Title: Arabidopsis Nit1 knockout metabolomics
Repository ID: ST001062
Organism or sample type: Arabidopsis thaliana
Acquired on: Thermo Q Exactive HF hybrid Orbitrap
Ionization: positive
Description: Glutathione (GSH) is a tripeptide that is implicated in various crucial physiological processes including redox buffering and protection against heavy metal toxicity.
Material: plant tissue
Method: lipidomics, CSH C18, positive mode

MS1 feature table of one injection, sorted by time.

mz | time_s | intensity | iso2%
194.121 | 366 | 4.1e5 | -
769.488 | 366 | 3.9e5 | -
197.157 | 366 | 3.6e5 | -
758.570 | 366 | 3.1e5 | -
887.728 | 366 | 3.1e5 | -
852.649 | 366 | 4.9e5 | -
214.955 | 366 | 3.5e5 | -
814.633 | 366 | 2.8e6 | -
366.264 | 366 | 1.4e6 | -
156.113 | 366 | 9.3e5 | -
214.071 | 366 | 3.4e5 | -
805.581 | 367 | 2.6e6 | 16
800.625 | 367 | 1.8e6 | 12
236.168 | 367 | 1.8e6 | -
478.390 | 367 | 7.3e5 | -
214.074 | 367 | 6.3e5 | -
214.033 | 367 | 3.7e5 | -
907.534 | 368 | 2.6e6 | 26
891.528 | 368 | 6.7e5 | -
228.105 | 368 | 6.2e5 | -
551.426 | 368 | 3.9e5 | -
367.268 | 368 | 3.4e5 | -
221.385 | 368 | 3.2e5 | -
214.102 | 369 | 1.1e6 | -
918.529 | 369 | 3.8e5 | -
878.521 | 370 | 6.1e5 | -
905.577 | 370 | 4.1e5 | -
223.639 | 371 | 3.4e6 | -
994.665 | 371 | 2.4e6 | -
1008.683 | 371 | 1.2e6 | -
834.531 | 371 | 8.4e5 | -
615.246 | 371 | 7.5e5 | -
953.602 | 371 | 6.4e5 | -
223.137 | 371 | 3.2e5 | -
223.130 | 371 | 4.8e5 | -
886.264 | 372 | 5.6e5 | -
995.668 | 373 | 2.4e6 | 22
893.677 | 373 | 1.8e6 | -
900.918 | 373 | 5.6e5 | -
1089.710 | 373 | 4.9e5 | -
1010.686 | 373 | 4.7e5 | -
937.530 | 373 | 4.5e5 | -
720.554 | 373 | 3.0e6 | -
838.658 | 373 | 2.6e6 | 30
751.551 | 373 | 1.1e6 | -
852.670 | 373 | 9.3e5 | -
938.708 | 373 | 7.1e5 | -
568.428 | 373 | 6.2e5 | -
938.537 | 373 | 5.7e5 | -
954.608 | 373 | 3.8e5 | -
214.101 | 374 | 1.0e6 | -
522.598 | 374 | 2.3e6 | 10
870.622 | 374 | 6.7e5 | -
915.526 | 375 | 3.7e6 | 41
814.633 | 375 | 3.0e6 | 16
551.426 | 375 | 5.1e5 | -
198.177 | 375 | 3.1e5 | -
844.608 | 375 | 1.2e6 | 11
912.694 | 375 | 3.1e5 | -
746.571 | 376 | 7.7e5 | -
214.033 | 376 | 3.7e5 | -
941.552 | 376 | 6.2e5 | -
214.106 | 376 | 5.0e5 | -
666.641 | 376 | 3.8e5 | -
748.615 | 376 | 3.3e5 | -
749.625 | 377 | 2.0e6 | 18
214.148 | 377 | 3.3e5 | -
939.550 | 377 | 1.6e6 | -
810.602 | 377 | 7.7e5 | -
679.619 | 377 | 7.6e5 | -
826.679 | 377 | 6.1e5 | -
697.629 | 377 | 5.3e5 | -
543.494 | 377 | 5.0e5 | -
848.661 | 377 | 4.7e5 | -
129.102 | 377 | 4.4e5 | -
737.622 | 377 | 3.9e5 | -
961.531 | 377 | 3.8e5 | -
732.667 | 377 | 3.2e5 | -
907.535 | 378 | 2.7e6 | 17
789.617 | 378 | 1.4e6 | 18
552.433 | 378 | 1.2e6 | 12
800.662 | 378 | 4.4e5 | -
666.604 | 378 | 3.5e5 | -
638.574 | 379 | 3.4e6 | 12
631.471 | 379 | 2.4e6 | 14
152.636 | 379 | 8.8e5 | -
786.668 | 379 | 8.4e5 | -
673.456 | 379 | 7.9e5 | 29
680.622 | 379 | 6.9e5 | -
263.237 | 379 | 6.9e5 | -
152.883 | 379 | 5.7e5 | -
848.273 | 379 | 3.8e5 | -
867.543 | 380 | 2.8e6 | 19
131.163 | 380 | 1.7e6 | -
593.515 | 380 | 1.7e6 | 6
152.632 | 380 | 1.3e6 | -
683.484 | 380 | 9.1e5 | -
153.871 | 380 | 5.4e5 | -
782.646 | 380 | 4.4e5 | -
152.887 | 380 | 3.5e5 | -
153.875 | 380 | 3.3e5 | -
214.080 | 380 | 1.7e6 | -
214.102 | 380 | 1.2e6 | -
931.596 | 381 | 4.3e5 | -
226.952 | 382 | 3.6e5 | -
536.614 | 383 | 4.8e5 | -
129.102 | 383 | 3.9e5 | -
693.529 | 383 | 3.6e5 | -
325.221 | 383 | 3.3e5 | -
413.267 | 383 | 1.3e6 | -
878.671 | 384 | 2.1e6 | 16
856.689 | 384 | 1.4e6 | 17
657.487 | 384 | 6.8e5 | -
664.590 | 384 | 6.4e5 | -
436.343 | 384 | 4.4e5 | -
619.529 | 384 | 3.6e5 | -
601.520 | 384 | 3.2e5 | -
798.603 | 384 | 6.0e5 | -
830.673 | 385 | 1.2e6 | 19
200.074 | 385 | 7.6e5 | -
852.655 | 385 | 2.0e6 | 14
794.569 | 385 | 2.0e6 | 15
163.133 | 385 | 1.7e6 | -
214.102 | 385 | 1.3e6 | -
866.666 | 385 | 1.0e6 | -
816.550 | 385 | 7.7e5 | -
769.488 | 385 | 5.8e5 | -
214.109 | 385 | 3.4e5 | -
442.405 | 386 | 3.0e6 | 7
840.649 | 386 | 1.1e6 | 17
892.610 | 386 | 4.5e5 | -
371.241 | 386 | 3.2e5 | -
545.509 | 387 | 2.1e6 | 11
870.623 | 387 | 2.0e6 | 12
891.565 | 387 | 1.4e6 | -
279.153 | 387 | 5.3e5 | -
214.071 | 388 | 3.7e5 | -
662.572 | 388 | 8.2e5 | -
554.449 | 388 | 4.1e5 | -
223.382 | 389 | 9.8e5 | -
1000.738 | 389 | 5.4e5 | -
565.568 | 389 | 4.5e5 | -
552.515 | 389 | 4.1e5 | -
908.528 | 389 | 3.6e5 | 38
223.632 | 389 | 7.3e5 | -
875.570 | 389 | 6.7e5 | -
223.389 | 389 | 5.8e5 | -
223.639 | 389 | 3.9e5 | -
142.004 | 389 | 3.2e5 | -
410.778 | 390 | 8.3e5 | -
980.649 | 390 | 7.3e5 | 42
994.666 | 390 | 3.9e5 | 48
191.071 | 390 | 8.7e5 | -
820.550 | 390 | 5.7e5 | -
983.513 | 390 | 3.5e5 | 37
276.199 | 390 | 4.0e5 | -
664.589 | 392 | 3.8e5 | -
619.530 | 392 | 3.8e5 | -
657.486 | 392 | 4.1e5 | -
129.102 | 393 | 3.9e5 | -
854.665 | 393 | 5.3e5 | -
781.582 | 393 | 5.1e5 | -
696.593 | 393 | 6.9e5 | -
782.646 | 393 | 5.3e5 | -
701.549 | 393 | 4.2e5 | -
551.426 | 393 | 3.5e5 | -
317.115 | 393 | 3.4e5 | -
479.393 | 393 | 3.2e5 | -
591.418 | 393 | 3.2e5 | -
216.923 | 393 | 3.2e5 | -
413.267 | 394 | 1.6e6 | 4
679.432 | 394 | 9.1e5 | -
667.528 | 394 | 4.7e5 | -
436.343 | 394 | 4.5e5 | -
447.834 | 394 | 4.5e5 | -
787.601 | 394 | 3.3e5 | -
867.544 | 394 | 3.7e5 | -
214.032 | 394 | 3.4e5 | -
214.109 | 394 | 3.2e5 | -
131.163 | 395 | 1.7e6 | -
302.145 | 395 | 1.0e6 | -
1029.702 | 395 | 8.4e5 | 21
868.583 | 395 | 6.1e5 | -
1024.747 | 395 | 3.3e5 | -
846.600 | 396 | 1.4e6 | 13
676.586 | 396 | 1.2e6 | -
209.081 | 396 | 8.8e5 | -
704.609 | 396 | 5.1e5 | -
434.826 | 396 | 3.9e5 | -
363.269 | 397 | 1.4e6 | -
807.596 | 397 | 7.6e5 | 10
214.070 | 397 | 4.0e5 | -
848.660 | 398 | 3.3e6 | 15
681.624 | 398 | 2.7e6 | 4
562.536 | 398 | 2.0e6 | 10
826.678 | 398 | 2.0e6 | 14
585.501 | 398 | 1.9e6 | 10
654.604 | 398 | 1.8e6 | -
820.585 | 398 | 1.7e6 | 10
327.305 | 398 | 1.2e6 | -
580.546 | 398 | 1.1e6 | -
822.644 | 398 | 9.4e5 | -
940.725 | 398 | 7.5e5 | 19
285.258 | 398 | 6.9e5 | -
842.566 | 398 | 6.5e5 | -
800.659 | 398 | 5.5e5 | -
677.590 | 398 | 5.3e5 | -
339.305 | 398 | 5.2e5 | -
769.488 | 398 | 5.1e5 | -
608.578 | 398 | 4.7e5 | -
353.321 | 398 | 3.1e5 | -
167.034 | 398 | 3.1e5 | -
629.513 | 399 | 7.9e5 | -
226.952 | 399 | 5.3e5 | -
214.070 | 400 | 3.3e5 | -
624.557 | 400 | 7.6e5 | -
805.590 | 400 | 9.9e5 | -
788.609 | 400 | 6.8e5 | -
847.575 | 400 | 3.1e5 | -
766.653 | 401 | 1.2e6 | -
214.074 | 401 | 6.9e5 | -
599.483 | 401 | 3.6e5 | -
475.431 | 401 | 3.6e5 | -
812.694 | 402 | 1.1e6 | 18
191.107 | 402 | 9.7e5 | -
407.368 | 402 | 4.6e5 | -
767.631 | 402 | 1.5e6 | 19
214.102 | 402 | 1.3e6 | -
531.421 | 402 | 3.9e5 | -
1022.743 | 402 | 3.3e5 | -
480.515 | 403 | 1.2e6 | -
1029.703 | 403 | 1.0e6 | 33
811.673 | 403 | 6.8e5 | -
1024.748 | 403 | 5.9e5 | 27
752.634 | 403 | 5.0e5 | -
667.546 | 403 | 4.6e5 | -
205.123 | 403 | 4.5e5 | -
151.076 | 403 | 4.0e5 | -
709.656 | 403 | 3.9e5 | -
817.652 | 403 | 3.7e5 | -
214.071 | 403 | 3.2e5 | -
834.601 | 403 | 3.0e5 | -
236.168 | 404 | 2.1e6 | -
812.618 | 404 | 1.9e6 | 17
531.478 | 404 | 1.7e6 | -
569.435 | 404 | 1.6e6 | -
816.649 | 404 | 8.2e5 | -
553.461 | 404 | 8.0e5 | -
137.123 | 404 | 7.8e5 | -
165.128 | 404 | 6.4e5 | -
693.565 | 404 | 5.7e5 | -
692.599 | 404 | 5.4e5 | -
492.442 | 404 | 5.1e5 | -
367.268 | 404 | 4.3e5 | -
149.060 | 404 | 3.4e5 | -
576.537 | 405 | 2.0e6 | 9
419.353 | 405 | 2.0e6 | -
708.651 | 405 | 8.0e5 | -
137.127 | 405 | 4.8e5 | -
575.516 | 405 | 4.2e5 | -
211.168 | 405 | 3.5e5 | -
214.109 | 405 | 4.2e5 | -
214.146 | 405 | 3.4e5 | -
907.596 | 406 | 2.8e6 | 21
882.644 | 406 | 4.5e5 | -
891.541 | 406 | 1.6e6 | -
551.504 | 407 | 8.4e5 | -
410.778 | 407 | 5.8e5 | -
144.175 | 407 | 4.6e5 | -
194.121 | 407 | 3.7e5 | -
586.542 | 407 | 1.5e6 | 11
230.141 | 408 | 3.4e5 | -
491.447 | 409 | 3.6e6 | 8
868.678 | 409 | 2.8e6 | -
591.497 | 409 | 2.5e6 | -
324.217 | 409 | 2.3e6 | -
366.264 | 409 | 1.8e6 | -
478.390 | 409 | 1.0e6 | -
350.255 | 409 | 9.0e5 | -
769.488 | 409 | 7.5e5 | -
188.055 | 409 | 7.3e5 | -
513.429 | 409 | 7.1e5 | -
191.071 | 409 | 7.0e5 | -
924.630 | 409 | 6.6e5 | 41
436.343 | 409 | 5.7e5 | -
751.640 | 409 | 4.7e5 | -
532.440 | 409 | 4.5e5 | -
371.241 | 409 | 4.2e5 | -
456.421 | 409 | 3.9e5 | -
338.342 | 409 | 3.8e5 | -
551.426 | 409 | 3.7e5 | -
130.161 | 409 | 3.7e5 | -
393.291 | 409 | 3.6e5 | -
279.146 | 409 | 3.5e5 | -
959.663 | 409 | 3.4e5 | -
323.197 | 409 | 3.2e5 | -
492.406 | 409 | 3.1e5 | -
552.433 | 409 | 1.2e6 | -
209.081 | 409 | 8.7e5 | -
688.610 | 409 | 7.6e5 | -
663.455 | 409 | 5.0e5 | -
380.280 | 409 | 4.5e5 | -
934.657 | 409 | 4.4e5 | -
895.561 | 409 | 3.8e5 | -
786.676 | 409 | 3.5e5 | -
167.034 | 409 | 3.4e5 | -
791.631 | 409 | 3.2e5 | -
646.578 | 409 | 3.0e5 | -
758.223 | 410 | 2.7e6 | 57
693.565 | 410 | 2.3e6 | 13
214.070 | 410 | 3.0e5 | -
214.102 | 411 | 1.3e6 | -
313.274 | 411 | 5.4e5 | -
577.520 | 412 | 5.3e5 | -
894.619 | 412 | 8.4e5 | 23
633.486 | 412 | 5.2e5 | -
789.617 | 412 | 4.7e5 | -
339.290 | 412 | 4.7e5 | -
640.588 | 412 | 4.2e5 | -
749.624 | 412 | 3.7e5 | -
1023.709 | 412 | 3.4e5 | -
872.637 | 412 | 2.2e6 | 22
842.665 | 412 | 1.3e6 | -
976.738 | 412 | 5.1e5 | 18
191.107 | 412 | 4.9e5 | -
308.208 | 412 | 4.5e5 | -
916.603 | 412 | 4.4e5 | -
1002.754 | 412 | 4.0e5 | -
922.292 | 412 | 3.6e5 | -
167.034 | 412 | 3.6e5 | -
198.177 | 413 | 3.5e5 | -
664.625 | 413 | 1.9e6 | 9
686.607 | 413 | 1.6e6 | -
660.591 | 413 | 6.1e5 | -
638.609 | 414 | 8.0e5 | -
214.071 | 414 | 3.8e5 | -
159.031 | 414 | 8.9e5 | -
279.142 | 414 | 3.5e5 | -
424.794 | 415 | 8.8e5 | -
214.033 | 415 | 3.3e5 | -
857.628 | 416 | 1.9e6 | 18
682.636 | 416 | 6.3e5 | -
704.618 | 416 | 5.2e5 | -
216.923 | 416 | 4.4e5 | -
848.581 | 416 | 4.1e5 | -
869.559 | 417 | 3.8e6 | -
850.676 | 417 | 1.6e6 | 82
828.694 | 417 | 1.2e6 | 13
414.270 | 417 | 7.5e5 | -
891.541 | 417 | 5.5e5 | -
805.611 | 417 | 4.3e5 | -
812.617 | 417 | 3.8e5 | -
352.249 | 417 | 3.1e5 | -
163.133 | 418 | 1.6e6 | -
217.089 | 418 | 1.1e6 | -
214.109 | 418 | 4.8e5 | -
214.147 | 418 | 3.6e5 | -
413.267 | 419 | 3.0e6 | -
887.569 | 419 | 2.6e6 | 22
901.549 | 419 | 2.0e6 | -
411.786 | 419 | 1.4e6 | -
209.081 | 419 | 9.9e5 | -
909.553 | 419 | 8.9e5 | -
659.502 | 419 | 8.5e5 | -
191.071 | 419 | 7.0e5 | -
923.530 | 419 | 6.9e5 | 9
822.566 | 419 | 6.5e5 | -
226.952 | 419 | 5.2e5 | -
603.535 | 419 | 4.6e5 | -
341.306 | 419 | 4.4e5 | -
666.605 | 419 | 4.3e5 | -
892.543 | 419 | 4.3e5 | -
337.274 | 419 | 3.9e5 | -
167.034 | 419 | 3.6e5 | -
721.612 | 420 | 3.0e5 | -
648.536 | 421 | 8.1e5 | -
669.544 | 421 | 4.5e5 | -
848.616 | 422 | 3.7e6 | 13
870.600 | 422 | 1.3e6 | -
664.588 | 422 | 5.7e5 | -
769.487 | 422 | 4.9e5 | -
156.113 | 422 | 1.0e6 | -
693.565 | 422 | 3.3e5 | -
1007.718 | 422 | 3.3e5 | -
906.701 | 423 | 6.5e5 | -
494.530 | 423 | 4.8e5 | -
884.719 | 423 | 3.4e5 | -
532.440 | 423 | 3.2e5 | -
822.600 | 423 | 3.2e6 | 15
806.535 | 423 | 4.6e5 | 13
880.686 | 424 | 1.7e6 | 18
858.704 | 424 | 1.0e6 | -
868.680 | 424 | 1.0e6 | -
844.582 | 424 | 9.0e5 | 15
1057.733 | 424 | 4.3e5 | -
219.048 | 424 | 7.5e5 | -
214.146 | 424 | 3.3e5 | -
214.034 | 425 | 3.2e5 | -
426.304 | 426 | 3.1e5 | -
573.489 | 426 | 3.8e5 | -
